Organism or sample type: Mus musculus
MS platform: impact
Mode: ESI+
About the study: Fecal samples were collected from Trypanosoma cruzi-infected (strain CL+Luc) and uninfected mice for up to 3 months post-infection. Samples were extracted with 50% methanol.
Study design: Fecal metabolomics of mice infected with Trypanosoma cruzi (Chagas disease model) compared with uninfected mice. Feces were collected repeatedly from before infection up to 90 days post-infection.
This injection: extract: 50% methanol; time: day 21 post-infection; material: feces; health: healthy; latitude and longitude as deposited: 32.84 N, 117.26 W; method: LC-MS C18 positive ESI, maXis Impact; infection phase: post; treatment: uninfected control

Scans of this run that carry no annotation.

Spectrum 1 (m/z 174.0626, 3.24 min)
86.102 6
91.059 8
104.054 14
117.063 7
118.071 11
128.053 100
129.053 16
132.008 4
132.049 34
146.064 85

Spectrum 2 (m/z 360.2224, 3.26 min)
72.087 54
84.051 37
86.101 100
110.074 34
116.075 51
120.086 56
132.106 41
197.132 46
201.127 50
243.137 56

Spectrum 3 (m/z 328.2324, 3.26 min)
70.071 53
86.102 100
120.085 36
143.122 67
169.137 77
175.122 39
182.053 82
185.168 33
208.032 51
259.143 33

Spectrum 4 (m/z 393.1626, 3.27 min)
70.071 20
86.102 55
110.076 19
120.085 30
136.079 30
185.169 32
216.091 100
240.090 51
279.139 38
300.112 70

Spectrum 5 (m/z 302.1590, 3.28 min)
114.060 7
116.075 6
130.069 14
132.085 36
142.069 8
144.085 8
159.096 100
160.098 9
170.064 16
231.123 9

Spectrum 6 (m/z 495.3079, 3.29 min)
112.117 23
129.143 13
155.122 32
225.095 22
350.178 13
421.214 30
452.256 30
466.272 100
467.275 36
478.272 42

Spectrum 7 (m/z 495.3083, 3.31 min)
112.117 25
155.122 36
225.094 29
350.176 17
421.214 38
452.256 28
466.272 100
467.274 37
478.271 41
479.275 16

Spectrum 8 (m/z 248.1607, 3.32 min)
84.086 13
91.059 13
107.054 16
112.117 22
113.075 12
131.054 13
155.122 63
210.071 17
225.094 100
226.097 14

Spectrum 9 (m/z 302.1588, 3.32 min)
86.101 4
114.060 7
116.076 8
125.074 4
130.069 16
132.085 38
144.085 8
159.096 100
160.099 12
170.064 14

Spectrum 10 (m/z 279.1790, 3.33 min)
70.070 7
84.086 11
86.102 68
103.059 7
110.076 11
120.085 100
121.088 9
159.096 12
167.109 9
191.074 9

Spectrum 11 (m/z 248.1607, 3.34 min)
84.086 19
91.059 11
107.054 13
112.117 23
113.075 13
131.053 13
155.122 62
210.071 15
225.094 100
226.097 14

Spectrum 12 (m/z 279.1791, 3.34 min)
86.102 100
110.075 10
120.085 91
130.089 8
132.083 12
159.095 8
166.090 16
170.064 9
175.124 8
191.076 12

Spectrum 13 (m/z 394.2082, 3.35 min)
86.102 17
102.059 16
110.076 19
116.075 23
120.085 100
136.080 42
166.089 39
201.125 30
231.114 21
277.120 23

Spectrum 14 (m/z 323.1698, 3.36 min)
84.086 10
86.102 8
110.076 15
120.084 14
124.080 100
125.083 8
129.107 8
130.090 7
136.079 21
137.063 6

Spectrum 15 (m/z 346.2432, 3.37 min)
74.065 6
86.101 34
101.075 10
110.076 11
120.085 6
142.127 16
143.123 9
147.120 5
187.148 100
188.151 10

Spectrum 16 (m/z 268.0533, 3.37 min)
94.069 30
110.076 35
120.085 100
130.068 27
138.041 53
146.063 28
148.044 42
151.044 32
160.033 33
175.123 28

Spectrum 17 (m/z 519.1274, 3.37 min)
86.101 15
201.127 18
214.157 17
279.137 43
297.055 16
304.074 58
315.065 14
338.097 22
475.126 100
476.129 30

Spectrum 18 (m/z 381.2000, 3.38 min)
86.103 22
110.076 100
120.084 20
136.080 16
175.121 14
178.138 34
187.110 12
223.158 46
251.151 19
271.171 14

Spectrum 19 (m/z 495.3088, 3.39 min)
112.116 24
129.143 16
155.122 35
225.094 27
350.177 18
421.214 40
452.256 31
466.271 100
467.275 35
478.272 45

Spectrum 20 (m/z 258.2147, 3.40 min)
120.085 5
222.189 34
240.199 100
241.202 10

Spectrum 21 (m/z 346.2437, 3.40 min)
84.086 9
86.101 36
101.075 14
110.076 21
120.086 15
142.126 15
143.123 10
187.148 100
273.128 12
275.149 25

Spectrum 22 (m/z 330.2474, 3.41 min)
72.086 19
84.087 15
86.102 64
110.075 14
123.048 25
128.111 13
159.095 13
171.152 19
173.133 100
225.093 21

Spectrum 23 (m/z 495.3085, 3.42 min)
112.117 26
129.143 17
155.122 41
225.094 28
350.177 19
421.215 39
452.256 30
466.272 100
467.275 36
478.272 45

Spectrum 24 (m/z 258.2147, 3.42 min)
81.074 5
86.102 4
95.091 8
110.076 11
120.086 9
222.188 35
240.199 100
241.203 7

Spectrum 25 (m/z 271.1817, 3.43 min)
84.087 15
107.054 100
112.117 41
135.048 19
150.072 56
155.122 59
163.080 28
165.095 23
191.074 54
206.122 16

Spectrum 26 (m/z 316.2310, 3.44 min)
70.071 10
84.086 12
86.102 100
109.106 14
110.076 19
120.086 31
136.079 14
147.118 10
157.138 63
188.075 18

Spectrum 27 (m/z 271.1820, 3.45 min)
84.086 17
107.054 100
112.117 43
135.047 19
150.072 55
155.122 58
163.080 19
165.095 23
191.074 45
206.122 15

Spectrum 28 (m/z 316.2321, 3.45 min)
86.102 100
110.077 17
120.086 19
132.107 19
146.063 9
157.138 54
159.097 10
188.075 20
203.143 19
287.119 12

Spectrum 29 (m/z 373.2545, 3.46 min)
86.102 98
110.076 45
120.086 46
131.122 25
132.107 31
196.147 61
197.133 100
214.158 39
242.154 72
243.137 25

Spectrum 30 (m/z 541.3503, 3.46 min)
112.117 15
129.143 25
191.074 100
248.131 18
265.158 14
313.179 12
319.205 14
362.247 12
377.258 38
378.260 12

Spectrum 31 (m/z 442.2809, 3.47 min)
72.087 5
107.054 10
205.137 17
206.121 100
207.125 14
220.136 8
276.210 13
277.195 16
294.221 10
425.246 8

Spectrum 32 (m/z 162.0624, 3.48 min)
89.043 20
105.049 2
116.054 49
120.048 7
129.049 2
134.065 4
144.049 23
162.059 100

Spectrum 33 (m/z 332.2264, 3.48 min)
86.102 71
110.075 9
120.085 11
128.112 11
132.085 10
132.106 23
136.081 10
173.133 100
201.127 13
219.139 18

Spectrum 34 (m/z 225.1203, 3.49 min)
91.060 20
107.054 11
109.107 14
110.076 14
119.091 22
137.100 16
145.053 14
162.059 50
163.062 100
167.076 35

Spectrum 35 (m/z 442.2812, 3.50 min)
107.054 12
149.064 5
205.137 17
206.121 100
207.124 14
220.137 7
276.211 12
277.194 15
294.221 10
425.245 8

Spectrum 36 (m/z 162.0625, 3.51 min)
89.043 14
92.055 2
94.069 2
116.054 44
117.057 2
120.048 5
134.064 4
144.049 23
145.052 2
162.059 100

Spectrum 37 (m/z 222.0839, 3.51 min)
107.054 15
116.055 6
134.064 12
144.048 18
148.043 6
162.059 100
163.062 7

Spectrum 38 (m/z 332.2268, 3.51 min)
86.102 62
110.075 14
120.085 25
128.111 12
130.092 16
132.087 12
159.096 19
173.132 100
219.138 12
274.120 14

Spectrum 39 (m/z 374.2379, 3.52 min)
84.050 14
86.102 100
102.060 14
116.076 16
120.085 47
132.107 35
136.080 18
197.131 37
215.142 45
243.138 51

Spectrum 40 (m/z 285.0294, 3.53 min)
92.055 59
108.049 92
109.052 7
110.065 12
120.086 6
130.021 10
137.065 5
156.016 100
157.017 6
159.096 6

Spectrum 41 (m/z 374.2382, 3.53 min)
84.051 13
86.102 100
102.059 12
116.075 12
120.086 43
132.106 31
136.081 12
197.133 34
215.143 34
243.136 46

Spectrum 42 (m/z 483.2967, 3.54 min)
86.101 47
136.080 75
185.096 46
187.148 100
197.132 32
213.090 46
294.184 31
296.127 36
314.138 30
481.264 44

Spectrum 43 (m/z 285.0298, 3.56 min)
92.054 70
108.049 100
109.053 5
110.065 11
120.060 4
130.021 12
156.016 96
157.017 4

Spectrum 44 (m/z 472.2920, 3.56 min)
137.064 23
206.121 100
235.147 16
236.131 96
237.136 14
276.210 14
277.194 18
306.220 15
307.205 16
455.257 18

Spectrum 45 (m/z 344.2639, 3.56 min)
70.071 16
72.087 20
86.102 100
110.077 11
183.154 16
185.169 57
187.148 11
229.158 25
245.190 13
298.077 12

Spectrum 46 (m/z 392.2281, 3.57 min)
86.101 26
88.081 12
98.101 84
120.086 28
155.122 17
166.091 11
171.153 36
199.148 100
200.151 12
319.175 72

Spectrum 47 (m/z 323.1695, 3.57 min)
86.102 10
120.086 5
124.081 28
130.091 6
136.080 54
147.117 4
164.074 100
165.078 6
182.085 15

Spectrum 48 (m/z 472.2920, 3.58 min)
137.064 24
206.121 100
207.123 14
235.147 15
236.132 90
237.135 18
307.207 14
455.257 15
469.162 33
470.159 28

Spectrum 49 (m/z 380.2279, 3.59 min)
86.101 26
101.076 9
120.086 16
142.128 17
143.122 8
166.089 12
187.149 100
188.150 7
289.206 9
290.207 10

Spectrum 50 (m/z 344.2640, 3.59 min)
70.070 17
72.086 15
86.102 100
110.075 16
120.085 17
183.151 17
185.169 46
211.148 10
213.164 11
229.157 34

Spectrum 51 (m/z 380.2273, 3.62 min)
86.102 47
110.076 18
120.084 38
142.128 27
166.090 22
187.148 100
206.123 17
253.171 13
267.136 16
279.137 12

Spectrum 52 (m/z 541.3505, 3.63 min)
86.102 24
100.081 94
120.085 23
171.153 90
206.121 100
229.159 46
277.195 45
393.290 29
425.245 24
539.269 20

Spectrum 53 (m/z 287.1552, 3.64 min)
92.055 56
107.053 40
108.049 82
110.069 17
120.084 14
130.020 14
156.015 64
158.067 10
206.120 15
215.129 100

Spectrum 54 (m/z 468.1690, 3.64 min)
86.102 56
120.085 68
136.080 34
137.064 34
159.095 35
177.058 42
206.122 100
236.131 48
307.208 27
455.259 27

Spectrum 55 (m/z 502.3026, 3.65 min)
86.102 20
120.085 20
137.064 22
156.081 11
206.121 15
235.148 11
236.131 100
237.136 19
279.136 12
307.204 14

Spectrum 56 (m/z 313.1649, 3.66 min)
84.086 8
86.101 14
103.058 12
107.053 10
110.076 19
116.074 7
120.086 100
121.090 15
178.055 10
311.154 10

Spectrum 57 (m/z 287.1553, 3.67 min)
92.054 18
107.054 7
108.050 18
110.076 5
120.086 4
156.016 15
213.116 4
215.129 100
216.134 5
285.134 5

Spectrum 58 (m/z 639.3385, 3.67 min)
116.075 30
263.142 100
265.158 29
279.137 27
293.153 30
295.168 56
313.179 53
323.162 46
331.189 41
341.173 35

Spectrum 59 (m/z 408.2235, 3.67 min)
86.101 53
102.059 25
110.075 19
120.085 100
129.106 16
136.078 17
166.091 54
215.143 55
231.115 33
277.121 34

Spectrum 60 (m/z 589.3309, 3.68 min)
86.101 43
143.121 45
187.075 37
187.148 18
215.142 29
233.153 56
244.096 100
311.174 46
329.184 46
357.180 25

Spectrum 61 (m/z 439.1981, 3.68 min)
86.101 12
119.053 9
120.085 33
147.048 100
201.058 17
204.105 54
206.121 19
275.177 11
292.205 34
323.095 27

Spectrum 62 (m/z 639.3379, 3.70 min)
116.075 33
236.116 32
263.142 100
265.158 32
293.153 33
295.168 61
313.179 57
323.163 46
331.189 47
341.173 32

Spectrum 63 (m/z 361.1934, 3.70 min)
110.075 4
120.085 6
289.165 100
290.168 12

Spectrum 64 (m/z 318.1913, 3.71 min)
130.069 16
132.085 37
142.070 8
144.085 37
159.096 100
160.100 8
170.064 15
301.157 6

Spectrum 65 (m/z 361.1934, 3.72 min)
120.086 8
289.165 100
290.169 13

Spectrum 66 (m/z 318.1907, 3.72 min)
107.055 6
120.085 5
130.069 17
132.085 34
142.070 9
144.085 29
159.096 100
160.098 9
170.064 15
301.158 6

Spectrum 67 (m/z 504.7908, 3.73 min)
86.102 76
110.076 74
120.085 69
173.132 38
183.118 46
205.101 35
229.158 100
252.111 35
279.138 42
323.088 33

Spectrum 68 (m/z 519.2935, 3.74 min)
86.102 39
116.075 65
120.085 70
173.132 47
201.127 26
211.148 100
229.158 38
239.143 49
257.153 26
263.143 64

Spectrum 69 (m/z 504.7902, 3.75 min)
86.102 100
110.076 73
120.086 45
159.096 45
173.133 54
188.075 60
229.158 76
264.124 43
272.041 43
323.090 44

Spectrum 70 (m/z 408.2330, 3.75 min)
86.101 22
107.053 15
120.085 25
136.080 17
168.084 13
186.095 74
187.098 12
206.121 100
207.124 15
408.233 11

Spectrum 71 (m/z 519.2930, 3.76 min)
86.102 24
116.075 73
118.091 52
120.085 66
211.148 100
229.159 34
231.174 50
239.142 46
257.151 24
263.143 73

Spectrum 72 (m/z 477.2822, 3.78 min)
86.102 10
116.075 32
120.085 41
175.117 9
187.148 100
188.151 13
193.127 9
215.143 33
263.142 27
354.230 17

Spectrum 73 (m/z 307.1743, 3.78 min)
110.075 6
124.080 11
126.095 8
136.080 66
138.096 54
152.075 12
164.075 100
165.077 7
166.091 8
228.052 7

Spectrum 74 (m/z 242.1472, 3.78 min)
83.054 40
86.103 7
95.091 10
105.076 9
111.085 7
112.079 8
123.086 7
139.117 100
143.088 7
167.109 25

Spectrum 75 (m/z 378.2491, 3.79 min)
70.071 21
86.102 37
120.085 100
121.088 14
147.121 29
176.111 17
185.169 17
193.127 45
217.140 16
263.142 21

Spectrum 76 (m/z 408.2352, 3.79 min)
86.102 23
120.085 100
136.080 37
186.095 43
206.121 52
207.126 10
333.192 25
334.195 12
405.215 10
406.218 14

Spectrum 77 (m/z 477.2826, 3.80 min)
86.102 7
116.075 33
120.085 45
121.088 4
142.127 5
187.148 100
188.151 12
215.143 27
263.143 27
264.146 6

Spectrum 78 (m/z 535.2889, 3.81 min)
86.102 18
116.075 48
120.085 49
130.091 15
132.070 57
225.164 53
245.153 100
253.158 28
263.142 77
273.148 31

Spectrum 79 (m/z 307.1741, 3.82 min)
110.076 26
120.084 17
124.080 71
131.090 15
136.079 77
137.084 13
138.096 50
162.059 43
164.075 100
166.090 27

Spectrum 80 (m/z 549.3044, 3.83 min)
100.081 14
116.075 35
120.085 24
146.085 100
239.179 28
259.169 76
260.171 10
263.142 53
267.173 11
287.163 40

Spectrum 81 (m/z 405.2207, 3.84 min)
86.102 6
120.085 11
136.079 5
159.095 7
333.191 100
334.193 16
402.265 7
403.266 6

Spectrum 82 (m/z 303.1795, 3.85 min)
110.075 17
120.085 19
121.105 16
124.080 32
131.090 16
138.095 22
145.106 25
163.115 21
180.105 100
191.111 26

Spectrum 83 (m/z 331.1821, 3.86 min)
259.155 100
260.157 11

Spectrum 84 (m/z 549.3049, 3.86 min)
100.081 11
116.075 28
120.085 22
146.085 100
239.179 17
259.168 81
260.172 13
263.142 46
264.145 9
287.163 35

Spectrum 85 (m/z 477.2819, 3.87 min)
86.102 10
116.075 29
120.085 47
130.054 10
180.106 6
187.148 100
188.151 13
215.142 29
263.142 30
264.145 6

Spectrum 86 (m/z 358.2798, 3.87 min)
86.102 100
110.076 12
121.105 6
130.090 9
132.106 9
159.094 6
199.184 37
204.065 7
227.181 7
245.187 10

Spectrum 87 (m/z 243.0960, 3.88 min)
118.070 6
130.069 12
145.080 20
170.075 32
172.091 100
173.093 9
198.069 84
199.073 7
200.085 13
216.080 70

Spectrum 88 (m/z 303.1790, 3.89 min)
120.086 10
121.093 11
124.081 31
138.097 13
145.106 14
180.106 100
181.111 12
191.112 10
227.126 10
257.132 9

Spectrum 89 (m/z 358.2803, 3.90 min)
86.102 100
110.076 24
120.085 16
130.089 16
146.065 18
151.116 15
159.095 18
170.063 22
199.185 29
256.114 18

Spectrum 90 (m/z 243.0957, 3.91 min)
118.069 6
130.070 13
145.080 18
170.074 31
172.091 100
173.094 6
198.069 88
199.074 6
200.086 10
216.080 72

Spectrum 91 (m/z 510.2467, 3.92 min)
120.086 26
188.039 22
215.129 28
260.058 42
273.170 50
331.212 36
357.226 100
358.230 23
376.141 27
434.185 27

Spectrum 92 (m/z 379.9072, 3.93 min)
86.103 36
91.060 12
110.075 36
120.085 100
121.091 12
145.103 11
175.123 18
180.104 23
187.148 11
219.150 21

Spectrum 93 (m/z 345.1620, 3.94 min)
119.091 5
120.086 5
147.120 5
215.128 5
273.134 100
274.136 11
287.150 13
309.089 4
327.100 5

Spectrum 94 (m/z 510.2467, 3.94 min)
120.084 28
157.991 21
188.038 25
215.130 29
260.058 33
273.170 53
331.211 37
357.227 100
376.143 27
434.184 25

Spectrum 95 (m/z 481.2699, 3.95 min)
120.085 54
126.026 59
137.064 63
156.081 32
173.132 45
180.105 46
221.131 44
231.162 30
356.246 100
479.280 39

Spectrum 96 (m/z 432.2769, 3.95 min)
86.102 79
120.085 31
130.091 22
136.080 100
147.118 34
187.110 44
215.108 27
249.161 26
251.106 25
279.100 61

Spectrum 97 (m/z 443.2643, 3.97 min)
107.054 17
130.127 20
136.079 5
206.121 100
207.124 13
277.195 7
278.178 20
279.180 5
295.204 34
296.206 8

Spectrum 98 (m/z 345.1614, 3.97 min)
105.074 7
131.092 10
137.063 7
273.134 100
274.138 11
287.150 13
291.082 7
299.105 10
309.090 7
327.098 10

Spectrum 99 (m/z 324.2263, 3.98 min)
86.102 28
91.060 23
105.074 55
131.089 55
132.105 22
133.105 100
147.121 35
149.100 36
175.117 22
193.127 26

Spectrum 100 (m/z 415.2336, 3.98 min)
107.054 27
120.085 29
137.064 97
159.097 18
220.136 100
221.140 18
237.163 51
250.146 78
267.173 57
413.251 31
